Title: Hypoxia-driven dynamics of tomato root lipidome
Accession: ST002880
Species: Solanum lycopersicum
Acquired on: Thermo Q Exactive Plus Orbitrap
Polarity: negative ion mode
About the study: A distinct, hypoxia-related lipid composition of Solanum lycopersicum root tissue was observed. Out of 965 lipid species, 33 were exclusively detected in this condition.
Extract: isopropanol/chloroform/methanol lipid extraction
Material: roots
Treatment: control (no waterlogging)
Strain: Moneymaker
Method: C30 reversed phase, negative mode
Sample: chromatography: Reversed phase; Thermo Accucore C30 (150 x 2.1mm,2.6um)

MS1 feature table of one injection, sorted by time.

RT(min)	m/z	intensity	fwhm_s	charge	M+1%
9.73	131.914	2.1e5	4	-	-
9.73	130.928	2.0e5	23	-	-
9.73	220.877	1.4e5	13	-	-
9.73	219.878	1.3e5	13	-	-
9.73	224.880	1.0e5	12	-	-
9.73	260.899	1.0e5	11	-	-
9.73	221.878	9.2e4	12	-	-
9.73	336.856	9.1e4	12	-	-
9.73	135.894	7.5e4	9	-	-
9.73	190.888	7.1e4	11	-	-
9.74	100.924	2.6e5	12	-	-
9.74	201.858	1.5e5	11	-	-
9.74	216.879	1.3e5	14	-	-
9.74	147.920	1.1e5	27	-	-
9.74	780.482	7.7e4	8	1	70
9.74	333.856	7.1e4	7	-	-
9.74	274.896	6.4e4	13	-	-
9.75	806.498	2.1e5	7	1	47
9.75	784.513	7.0e4	8	1	45
9.80	149.936	4.9e5	48	-	-
9.82	112.946	1.3e5	10	-	-
9.82	158.967	8.4e4	22	-	-
9.82	158.911	7.3e4	12	-	-
9.82	159.040	6.9e4	4	-	-
9.83	158.967	8.2e4	33	-	-
9.84	810.529	1.6e5	11	1	48
9.85	113.023	1.6e5	8	-	-
9.85	883.406	6.5e4	6	1	48
9.86	115.916	7.0e4	4	-	-
9.86	158.968	6.7e4	4	-	-
9.89	113.988	4.8e5	165	-	-
9.89	112.988	1.6e5	149	-	-
9.89	789.516	1.2e5	6	1	42
9.89	158.981	7.6e4	23	-	-
9.90	158.990	8.4e4	38	-	-
9.90	146.938	6.4e4	28	-	-
9.92	100.924	2.8e5	4	1	12
9.92	112.980	1.4e5	22	-	-
9.92	591.430	6.8e4	6	-	-
9.93	691.434	1.2e5	33	-	-
9.93	115.915	1.0e5	6	-	-
9.93	843.503	6.4e4	16	1	53
9.95	772.514	3.4e5	8	1	48
9.95	784.513	8.9e4	5	1	36
9.96	112.946	1.2e5	7	-	-
9.96	113.024	1.2e5	4	-	-
9.96	342.855	9.2e4	27	-	-
9.96	115.880	8.3e4	8	-	-
10.00	100.924	3.0e5	4	-	-
10.00	112.980	1.4e5	18	-	-
10.00	160.934	1.2e5	25	-	-
10.00	805.487	1.1e5	7	1	43
10.00	144.916	9.1e4	14	-	-
10.02	729.472	2.1e5	8	1	34
10.02	146.926	1.5e5	44	-	-
10.02	115.915	1.1e5	15	-	-
10.02	128.927	7.2e4	26	-	-
10.03	113.023	1.8e5	5	-	-
10.03	201.858	1.5e5	25	-	-
10.03	115.959	1.0e5	7	1	11
10.04	146.921	3.1e5	28	1	8
10.04	130.928	2.5e5	11	-	-
10.04	134.921	1.5e5	45	-	-
10.04	117.924	1.4e5	45	-	-
10.04	144.978	7.5e4	9	-	-
10.05	118.923	4.6e5	12	-	-
10.05	101.932	4.2e5	39	-	-
10.05	145.930	3.6e5	46	-	-
10.05	303.898	3.1e5	25	1	24
10.05	199.850	2.9e5	25	-	-
10.05	213.910	2.4e5	25	-	-
10.05	160.917	2.3e5	44	-	-
10.05	256.906	1.8e5	25	-	-
10.05	115.924	1.1e5	45	-	-
10.05	144.928	8.9e4	44	-	-
10.05	198.864	7.1e4	25	-	-
10.06	764.487	4.4e5	6	1	44
10.06	112.945	1.3e5	16	-	-
10.06	101.940	1.2e5	41	-	-
10.06	115.879	1.0e5	10	-	-
10.06	144.865	7.4e4	25	-	-
10.06	162.892	6.9e4	35	-	-
10.11	696.461	7.0e4	6	1	53
10.11	144.980	6.6e4	8	-	-
10.12	824.545	1.6e5	8	1	52
10.12	145.926	1.5e5	45	-	-
10.12	257.908	1.0e5	29	-	-
10.12	101.923	9.7e4	29	-	-
10.12	618.477	9.6e4	11	1	49
10.13	118.923	4.4e5	4	-	-
10.13	117.918	4.2e5	14	-	-
10.13	114.933	3.9e5	44	1	6
10.13	115.915	1.1e5	17	-	-
10.13	417.876	1.1e5	24	1	42
10.13	115.960	9.1e4	8	-	-
10.13	159.040	6.9e4	8	-	-
10.13	144.917	6.6e4	4	-	-
10.14	920.595	1.9e5	19	1	53
10.14	112.980	1.4e5	21	-	-
10.14	112.946	1.2e5	4	-	-
10.14	144.917	9.1e4	24	-	-
10.14	778.503	7.6e4	6	1	57
10.17	341.857	7.4e4	28	-	-
10.18	118.931	6.6e4	46	-	-
10.20	722.477	2.5e5	15	1	41
10.21	226.978	4.8e5	25	-	-
10.21	131.914	2.3e5	30	-	-
10.21	112.945	1.4e5	7	-	-
10.21	101.923	8.7e4	9	-	-
10.21	158.909	7.3e4	25	-	-
10.21	144.917	6.7e4	10	-	-
10.23	130.928	2.5e5	11	-	-
10.23	160.978	1.4e5	47	-	-
10.23	752.524	1.1e5	5	1	46
10.23	210.916	1.0e5	29	-	-
10.24	101.932	4.0e5	7	-	-
10.24	134.893	3.9e5	8	-	-
10.24	100.924	3.3e5	11	-	-
10.24	147.920	1.2e5	39	-	-
10.24	102.930	1.0e5	12	-	-
10.24	274.896	9.3e4	23	-	-
10.24	158.981	7.1e4	15	-	-
10.24	793.512	6.6e4	14	-	-
10.25	115.959	1.0e5	9	1	12
10.25	115.923	1.0e5	19	-	-
10.25	144.978	7.4e4	8	-	-
10.26	815.498	3.3e5	8	1	43
10.26	841.513	1.3e5	7	1	49
10.27	115.880	7.2e4	4	-	-
10.28	652.456	2.3e5	15	1	36
10.28	113.023	1.7e5	7	-	-
10.28	121.028	1.2e5	31	1	13
10.28	159.039	7.4e4	9	-	-
10.28	115.916	6.6e4	3	-	-
10.30	776.553	1.9e5	8	1	41
10.30	717.471	1.8e5	8	1	44
10.30	744.527	1.6e5	7	-	-
10.30	112.981	1.4e5	15	-	-
10.30	114.988	1.1e5	113	-	-
10.31	684.461	2.2e5	16	1	42
10.31	819.502	1.2e5	6	1	44
10.31	112.946	1.2e5	5	-	-
10.32	248.960	7.1e4	6	-	-
10.34	594.435	8.6e4	6	1	56
10.35	117.935	3.3e5	4	-	-
10.36	526.447	9.9e4	7	-	-
10.38	146.922	1.4e5	7	1	7
10.39	794.497	1.4e5	6	1	51
10.40	880.214	1.2e5	9	-	-
10.41	100.924	9.3e4	3	-	-
10.43	146.922	1.4e5	2	-	-
10.45	117.935	2.7e5	14	-	-
10.45	160.973	1.4e5	9	-	-
10.45	933.504	9.5e4	5	1	61
10.46	887.514	3.6e5	6	1	46
10.46	146.922	1.3e5	5	-	-
10.47	116.920	4.5e5	2	-	-
10.48	113.925	2.0e5	9	-	-
10.51	113.023	8.7e4	4	-	-
10.53	973.474	6.6e4	16	-	-
10.57	133.922	1.7e5	9	-	-
10.58	116.920	5.1e5	3	-	-
10.61	113.925	2.6e5	2	-	-
10.61	133.922	2.3e5	2	-	-
10.62	112.980	7.3e4	13	-	-
10.63	239.059	1.5e5	5	-	-
10.63	836.517	1.0e5	5	1	46
10.64	983.595	4.6e5	7	1	60
10.64	933.504	4.2e5	6	1	61
10.64	231.931	1.8e5	23	-	-
10.64	313.078	7.4e4	4	-	-
10.65	149.936	4.0e5	11	-	-
10.65	112.980	7.6e4	5	-	-
10.67	113.987	3.4e5	9	-	-
10.67	112.946	8.3e4	8	-	-
10.69	789.515	6.4e4	6	1	54
10.70	113.023	1.4e5	6	-	-
10.70	130.928	1.3e5	15	-	-
10.70	112.980	1.3e5	17	-	-
10.70	798.529	9.4e4	7	1	48
10.70	112.987	7.9e4	10	-	-
10.71	149.936	4.3e5	11	-	-
10.71	113.925	4.1e5	8	-	-
10.71	133.922	3.0e5	14	-	-
10.71	100.924	1.7e5	25	-	-
10.71	200.858	1.5e5	17	-	-
10.71	226.978	1.5e5	5	-	-
10.71	112.981	1.0e5	17	-	-
10.71	739.456	7.4e4	9	1	43
10.71	303.898	6.6e4	7	-	-
10.71	101.940	6.5e4	7	-	-
10.74	212.910	4.8e5	17	-	-
10.74	259.901	7.5e4	17	-	-
10.74	213.910	7.0e4	16	-	-
10.75	756.482	3.0e5	12	1	44
10.75	117.918	2.3e5	12	-	-
10.75	812.545	1.6e5	17	-	-
10.75	782.498	8.4e4	11	-	-
10.84	113.925	3.6e5	5	-	-
10.84	117.918	2.4e5	14	-	-
